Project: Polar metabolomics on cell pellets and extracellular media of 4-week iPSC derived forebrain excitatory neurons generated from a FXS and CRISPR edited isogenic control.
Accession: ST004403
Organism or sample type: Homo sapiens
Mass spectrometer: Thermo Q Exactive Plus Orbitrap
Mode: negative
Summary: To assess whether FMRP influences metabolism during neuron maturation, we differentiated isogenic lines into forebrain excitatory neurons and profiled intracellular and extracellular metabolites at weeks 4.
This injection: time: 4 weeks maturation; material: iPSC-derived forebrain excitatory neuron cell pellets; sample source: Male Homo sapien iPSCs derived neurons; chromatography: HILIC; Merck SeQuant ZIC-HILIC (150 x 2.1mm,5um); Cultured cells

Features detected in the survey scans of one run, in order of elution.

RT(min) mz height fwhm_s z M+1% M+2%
9.05 82.029 8.6e5 10 - - -
9.05 148.051 8.5e5 7 - - -
9.05 134.035 8.1e5 7 - - -
9.05 92.024 8.0e5 7 - - -
9.05 136.051 7.7e5 6 - - -
9.05 163.062 6.6e5 7 - - -
9.05 157.051 6.5e5 9 - - -
9.05 118.040 6.3e5 12 - - -
9.05 171.067 6.0e5 10 - - -
9.05 90.008 6.0e5 7 - - -
9.05 130.040 5.9e5 12 - - -
9.05 159.067 5.4e5 7 - - -
9.05 108.019 5.2e5 6 - - -
9.05 107.024 4.9e5 7 - - -
9.05 82.040 4.8e5 9 - - -
9.05 175.062 4.7e5 7 - - -
9.05 124.051 4.6e5 9 - - -
9.05 95.024 4.6e5 7 - - -
9.05 162.066 3.9e5 7 - - -
9.05 147.067 3.9e5 7 - - -
9.05 111.019 3.6e5 7 - - -
9.05 125.035 3.4e5 7 - - -
9.05 149.046 3.3e5 7 - - -
9.05 172.062 3.2e5 7 - - -
9.05 189.078 3.0e5 10 - - -
9.05 138.066 2.9e5 7 - - -
9.05 177.077 2.9e5 7 - - -
9.05 198.078 2.7e5 12 - - -
9.05 173.082 2.6e5 7 - - -
9.05 144.056 2.5e5 9 - - -
9.05 187.062 2.5e5 10 - - -
9.05 165.040 2.4e5 22 - - -
9.05 146.035 2.3e5 9 - - -
9.05 116.024 2.2e5 7 - - -
9.05 119.024 2.1e5 6 - - -
9.05 164.046 2.1e5 6 - - -
9.05 184.062 2.1e5 7 - - -
9.05 134.071 2.0e5 7 - - -
9.05 233.078 2.0e5 18 - - -
9.05 152.046 2.0e5 7 - - -
9.05 203.067 2.0e5 17 - - -
9.05 139.050 2.0e5 7 - - -
9.05 133.040 2.0e5 12 - - -
9.05 150.030 1.9e5 7 - - -
9.05 123.019 1.9e5 7 - - -
9.05 214.073 1.9e5 7 - - -
9.05 138.030 1.8e5 6 - - -
9.05 158.046 1.7e5 7 - - -
9.05 201.078 1.7e5 9 - - -
9.05 120.019 1.7e5 7 - - -
9.05 166.061 1.6e5 9 - - -
9.05 228.089 1.6e5 4 - - -
9.05 213.089 1.6e5 9 - - -
9.05 188.057 1.6e5 7 - - -
9.05 200.094 1.5e5 10 - - -
9.05 183.067 1.5e5 10 - - -
9.05 196.062 1.5e5 9 - - -
9.05 229.083 1.4e5 16 - - -
9.05 132.019 1.4e5 6 - - -
9.05 210.078 1.4e5 12 - - -
9.05 174.078 1.4e5 7 - - -
9.05 613.141 3.7e5 14 1 24 6
9.07 121.051 6.5e5 10 - - -
9.07 133.051 5.1e5 10 - - -
9.07 258.039 4.5e5 14 1 8 1
9.07 110.035 4.5e5 7 - - -
9.07 93.008 4.0e5 6 - - -
9.07 186.078 4.0e5 9 - - -
9.07 137.035 3.0e5 10 - - -
9.07 160.051 2.7e5 7 - - -
9.07 111.055 2.4e5 12 - - -
9.07 173.046 2.4e5 7 - - -
9.07 190.073 1.8e5 7 - - -
9.07 108.056 1.8e5 10 - - -
9.07 173.008 1.8e5 13 - - -
9.07 140.046 1.6e5 7 - - -
9.07 216.089 1.6e5 10 - - -
9.07 96.055 1.5e5 7 - - -
9.07 174.066 1.4e5 9 - - -
9.10 101.023 1.1e6 40 - - -
9.12 145.013 8.7e5 13 - - -
9.12 209.030 4.6e5 19 - - -
9.12 131.035 4.1e5 7 - - -
9.12 136.051 2.7e5 4 - - -
9.12 259.971 1.6e5 9 - - -
9.14 167.996 6.9e5 14 - - -
9.17 275.125 2.9e5 20 - - -
9.17 170.996 2.1e5 27 - - -
9.17 388.066 1.4e5 4 1 8 -
9.24 118.040 1.1e6 6 - - -
9.24 148.051 1.1e6 6 - - -
9.24 157.051 1.1e6 6 - - -
9.24 120.056 1.1e6 6 - - -
9.24 130.040 1.0e6 6 - - -
9.24 121.051 9.8e5 6 - - -
9.24 122.035 9.7e5 6 - - -
9.24 171.067 9.3e5 6 - - -
9.24 133.051 8.7e5 6 - - -
9.24 136.051 8.3e5 4 - - -
9.24 134.035 8.0e5 6 - - -
9.24 159.067 7.7e5 6 - - -
9.24 105.045 7.7e5 6 - - -
9.24 163.062 7.6e5 6 - - -
9.24 90.008 6.7e5 6 - - -
9.24 150.066 6.1e5 6 - - -
9.24 175.062 5.9e5 6 - - -
9.24 186.078 5.7e5 6 - - -
9.24 147.067 5.4e5 6 - - -
9.24 189.078 5.3e5 6 - - -
9.24 162.066 4.7e5 6 - - -
9.24 172.062 4.3e5 4 - - -
9.24 187.062 4.2e5 6 - - -
9.24 149.046 4.1e5 6 - - -
9.24 144.056 4.1e5 6 - - -
9.24 160.051 3.8e5 6 - - -
9.24 146.071 3.7e5 6 - - -
9.24 202.073 3.7e5 6 - - -
9.24 198.078 3.7e5 4 - - -
9.24 146.035 3.4e5 4 - - -
9.24 135.055 3.2e5 6 - - -
9.24 108.019 3.2e5 6 - - -
9.24 133.040 3.1e5 6 - - -
9.24 184.062 3.1e5 6 - - -
9.24 210.078 2.9e5 4 - - -
9.24 213.089 2.6e5 6 - - -
9.24 158.046 2.5e5 6 - - -
9.24 174.067 2.5e5 4 - - -
9.24 164.046 2.5e5 4 - - -
9.24 190.073 2.4e5 6 - - -
9.24 196.062 2.2e5 6 - - -
9.24 228.089 2.2e5 3 - - -
9.24 185.082 2.2e5 6 - - -
9.24 166.061 2.1e5 4 - - -
9.24 212.094 2.0e5 6 - - -
9.24 119.060 2.0e5 4 - - -
9.24 156.056 1.9e5 4 - - -
9.24 123.019 1.9e5 6 - - -
9.24 225.089 1.9e5 3 - - -
9.24 178.062 1.9e5 6 - - -
9.24 191.057 1.7e5 6 - - -
9.24 204.089 1.7e5 4 - - -
9.24 159.030 1.6e5 6 - - -
9.24 193.072 1.6e5 29 - - -
9.24 143.035 1.6e5 9 - - -
9.24 158.071 1.6e5 4 - - -
9.24 151.050 1.5e5 9 - - -
9.24 199.073 1.5e5 6 - - -
9.24 230.105 1.5e5 4 - - -
9.24 213.078 1.5e5 6 - - -
9.24 205.073 1.5e5 6 - - -
9.24 237.090 1.4e5 3 - - -
9.24 164.082 1.4e5 6 - - -
9.24 241.084 1.4e5 3 - - -
9.26 291.013 2.4e5 14 - - -
9.26 96.976 1.8e5 6 - - -
9.29 194.038 2.5e5 30 - - -
9.29 103.002 2.0e5 30 - - -
9.31 198.917 1.8e5 42 - - -
9.31 457.889 1.5e5 13 1 6 -
9.34 237.989 1.2e6 11 - - -
9.34 78.954 2.0e5 10 - - -
9.34 219.978 1.7e5 14 - - -
9.36 115.002 1.1e6 7 - - -
9.36 254.913 7.5e5 49 - - -
9.36 175.024 1.8e5 16 - - -
9.36 78.935 1.8e5 9 - - -
9.36 416.843 1.7e5 9 - - -
9.38 152.995 7.0e5 20 - - -
9.38 390.901 6.7e5 27 - - -
9.38 174.946 6.2e5 27 - - -
9.38 80.962 4.9e5 17 - - -
9.38 113.023 4.7e5 37 - - -
9.38 436.828 1.8e5 26 - - -
9.39 236.903 3.8e5 55 - - -
9.41 74.023 7.1e5 10 - - -
9.41 97.973 2.9e5 16 - - -
9.41 118.950 1.6e5 32 - - -
9.43 96.965 8.9e5 7 - - -
9.43 176.927 3.9e5 14 - - -
9.43 96.937 3.7e5 10 - - -
9.43 316.869 3.2e5 17 - - -
9.43 586.855 1.6e5 17 - - -
9.45 216.928 7.7e5 40 - - -
9.45 91.029 7.6e5 13 - - -
9.45 87.007 5.6e5 17 - - -
9.45 96.999 4.7e5 13 - - -
9.45 136.050 3.8e5 6 - - -
9.45 134.035 3.8e5 9 - - -
9.45 96.975 2.5e5 7 - - -
9.45 147.067 2.2e5 6 - - -
9.45 189.078 2.2e5 6 - - -
9.45 162.066 2.1e5 6 - - -
9.45 149.046 1.6e5 6 - - -
9.45 139.050 1.4e5 9 - - -
9.45 133.007 1.4e5 6 - - -
9.46 333.060 4.1e5 17 - - -
9.48 210.007 9.8e5 16 - - -
9.48 314.906 6.5e5 43 - - -
9.48 93.033 5.1e5 66 - - -
9.48 121.028 4.9e5 84 1 12 -
9.48 398.887 2.8e5 17 - - -
9.48 488.878 2.7e5 24 - - -
9.48 71.012 2.3e5 11 - - -
9.48 298.859 1.9e5 19 - - -
9.48 136.949 1.7e5 32 - - -
9.48 416.851 1.4e5 14 1 6 -
9.50 96.972 7.0e5 7 - - -
9.50 74.023 6.1e5 20 - - -
9.50 277.033 3.8e5 14 1 10 -
9.50 96.975 3.5e5 7 - - -
9.50 99.007 2.3e5 17 - - -
9.50 159.029 1.6e5 17 - - -
9.53 112.050 1.0e6 32 1 6 -
9.53 125.023 3.8e5 20 - - -
9.53 141.018 2.2e5 17 - - -
9.53 610.801 1.8e5 28 1 7 -
9.55 177.040 1.3e5 14 - - -
9.57 131.035 5.0e5 6 - - -
9.57 225.061 3.7e5 14 - - -
9.57 71.013 2.1e5 10 - - -
9.57 96.999 2.1e5 14 - - -
9.60 221.060 1.1e6 14 1 10 -
9.60 134.046 7.5e5 19 - - -
9.60 118.050 4.1e5 13 - - -
9.60 317.058 2.3e5 13 - - -
9.62 75.007 4.7e5 6 - - -
9.62 91.021 3.3e5 138 - - -
9.62 412.883 3.2e5 40 - - -
9.62 96.976 2.1e5 10 - - -
9.62 131.035 1.9e5 7 - - -
9.62 265.148 1.8e5 26 - - -
9.65 325.185 4.1e5 24 1 18 8
9.65 311.169 3.3e5 52 - - -
9.65 412.870 1.6e5 30 - - -
9.65 409.146 1.4e5 20 - - -
9.65 289.033 4.6e5 13 - - -
9.67 445.054 5.4e5 12 1 10 2
9.67 121.028 4.6e5 112 - - -
9.67 387.118 1.5e5 12 - - -
9.67 297.153 1.4e5 26 1 22 4
9.72 96.959 3.9e5 9 - - -
9.72 391.967 1.7e5 17 - - -
9.74 145.051 8.7e5 7 - - -
9.74 122.035 5.6e5 6 - - -
9.74 92.024 5.3e5 7 - - -
9.74 134.035 4.5e5 10 - - -
9.74 136.051 4.4e5 9 - - -
9.74 131.035 4.2e5 6 - - -
9.74 107.024 3.3e5 6 - - -
9.74 108.019 2.7e5 6 - - -
9.74 560.141 2.1e5 14 1 22 -
9.74 93.008 2.0e5 6 - - -
9.74 160.051 1.6e5 9 - - -
9.74 152.046 1.6e5 6 - - -
9.79 207.014 6.0e5 19 - - -
9.79 152.985 4.6e5 16 - - -
9.79 293.990 1.6e5 16 - - -
9.81 196.012 7.5e5 16 - - -
9.81 426.023 4.3e5 23 - - -
9.81 96.008 2.2e5 10 - - -
9.81 96.972 1.6e5 19 - - -
9.82 263.476 4.2e5 19 - - -
9.84 402.995 4.0e5 20 - - -
9.84 507.994 1.9e5 21 - - -
9.86 527.958 7.3e5 15 1 25 16
9.86 545.969 1.4e5 16 1 26 -
9.91 136.051 8.3e5 6 - - -
9.91 74.023 5.8e5 56 - - -
9.98 241.012 1.8e5 15 - - -
9.98 317.099 1.4e5 14 1 10 -
10.01 134.035 1.1e6 12 - - -
10.01 134.046 1.1e6 49 1 6 -
10.01 82.029 1.0e6 17 - - -
10.01 163.062 1.0e6 12 - - -
10.01 121.051 9.1e5 16 - - -
10.01 157.051 8.4e5 16 - - -
10.01 120.056 8.3e5 17 - - -
10.01 81.044 8.3e5 19 - - -
10.01 118.040 8.2e5 16 - - -
10.01 159.067 8.2e5 16 - - -
10.01 171.067 8.1e5 16 1 7 -
10.01 130.040 8.0e5 20 - - -
10.01 105.045 8.0e5 16 - - -
10.01 133.051 7.9e5 16 - - -
10.01 150.066 7.2e5 16 - - -
10.01 98.023 7.1e5 20 - - -
10.01 107.024 6.8e5 12 - - -
10.01 108.019 6.6e5 10 - - -
10.01 124.051 6.4e5 16 - - -
10.01 123.055 6.4e5 22 - - -
10.01 90.008 6.1e5 12 - - -
10.01 82.040 6.1e5 19 - - -
10.01 95.024 5.8e5 16 - - -
10.01 147.067 5.7e5 16 - - -
10.01 186.078 5.7e5 16 - - -
10.01 175.062 5.5e5 20 - - -
10.01 162.066 5.5e5 16 - - -
10.01 189.078 5.4e5 12 - - -
10.01 110.035 5.3e5 16 - - -
10.01 93.008 5.0e5 6 - - -
10.01 149.046 4.7e5 12 - - -
10.01 187.062 4.5e5 6 - - -
10.01 80.964 4.4e5 56 - - -
10.01 160.051 4.0e5 12 - - -
10.01 172.062 4.0e5 12 - - -
10.01 177.077 3.8e5 12 - - -
10.01 111.019 3.8e5 12 - - -
10.01 144.056 3.7e5 20 - - -
10.01 146.035 3.6e5 12 - - -
10.01 202.073 3.5e5 12 - - -
10.01 125.035 3.5e5 17 - - -
10.01 173.046 3.4e5 16 - - -
10.01 137.035 3.4e5 17 - - -
10.01 138.066 3.2e5 16 - - -
10.01 119.024 3.2e5 16 - - -
10.01 173.082 3.0e5 16 - - -
10.01 198.078 3.0e5 17 - - -
10.01 133.040 3.0e5 16 - - -
10.01 152.046 3.0e5 10 - - -
10.01 116.024 2.9e5 16 - - -
10.01 146.071 2.8e5 16 - - -
10.01 108.056 2.8e5 16 - - -
10.01 134.071 2.7e5 16 - - -
10.01 190.073 2.7e5 12 - - -
10.01 216.089 2.7e5 16 - - -
10.01 201.078 2.7e5 10 - - -
10.01 166.061 2.6e5 10 - - -
10.01 135.055 2.6e5 17 - - -
10.01 185.082 2.4e5 16 - - -
10.01 184.062 2.4e5 16 - - -
10.01 214.073 2.4e5 14 - - -
10.01 114.019 2.4e5 23 - - -
10.01 123.019 2.2e5 16 - - -
10.01 188.057 2.2e5 9 - - -
10.01 210.078 2.2e5 20 - - -
10.01 160.062 2.2e5 6 - - -
10.01 158.046 2.0e5 12 - - -
10.01 174.067 2.0e5 14 - - -
10.01 139.050 2.0e5 23 - - -
10.01 150.030 2.0e5 16 - - -
10.01 183.067 2.0e5 16 - - -
10.01 140.046 2.0e5 16 - - -
10.01 165.077 2.0e5 9 - - -
10.01 120.019 2.0e5 6 - - -
10.01 212.094 1.9e5 6 - - -
10.01 191.057 1.9e5 12 - - -
10.01 138.030 1.9e5 16 - - -
10.01 196.062 1.9e5 16 - - -
10.01 213.089 1.9e5 14 - - -
10.01 96.055 1.8e5 16 - - -
10.01 200.094 1.8e5 14 - - -
10.01 178.061 1.8e5 12 - - -
10.01 228.089 1.8e5 4 - - -
10.01 225.089 1.8e5 4 - - -
10.01 98.035 1.8e5 30 - - -
10.01 161.082 1.7e5 16 - - -
10.01 135.067 1.7e5 9 - - -
10.01 147.030 1.7e5 6 - - -
10.01 119.060 1.7e5 16 - - -
10.01 89.013 1.6e5 7 - - -
10.01 205.073 1.5e5 10 - - -
10.01 176.046 1.5e5 10 - - -
10.01 164.082 1.4e5 16 - - -
10.01 137.046 1.4e5 12 - - -
10.01 191.093 1.4e5 10 - - -
10.01 211.073 1.4e5 14 - - -
10.06 259.023 4.9e5 16 - - -
10.08 112.050 6.4e5 12 - - -
10.10 96.008 5.4e5 17 - - -
10.13 425.081 5.7e5 16 - - -
10.13 403.066 2.3e5 21 1 11 -
10.13 429.088 1.5e5 16 - - -
10.15 151.037 5.8e5 14 2 15 -
10.17 96.008 6.0e5 4 - - -
10.17 146.045 5.8e5 23 - - -
10.17 461.028 4.9e5 17 1 15 -
10.17 443.017 4.6e5 16 1 18 4
10.17 130.032 3.4e5 13 - - -
10.17 615.260 2.8e5 23 - - -
10.17 629.276 2.7e5 25 1 33 10
10.18 607.175 5.4e5 9 1 27 7
10.20 325.066 3.7e5 13 - - -
10.20 423.043 3.7e5 16 1 13 5
10.20 209.030 2.6e5 35 - - -
10.20 200.056 2.1e5 16 - - -
10.20 241.083 1.3e5 16 - - -
10.20 521.021 1.8e5 13 - - -
10.20 303.098 1.4e5 9 - - -
10.25 149.008 4.0e5 17 - - -
10.32 136.051 3.0e5 9 - - -
10.34 168.980 8.5e5 15 - - -
10.34 292.924 1.4e5 19 - - -
10.35 289.068 1.0e6 10 1 11 1
10.35 387.035 1.5e5 9 1 13 -
10.35 336.888 1.4e5 18 - - -
10.37 271.058 4.0e5 10 1 10 -
10.39 131.035 5.1e5 7 - - -
10.39 80.964 3.3e5 9 - - -
10.39 160.051 1.9e5 9 - - -
10.39 187.062 1.7e5 7 - - -
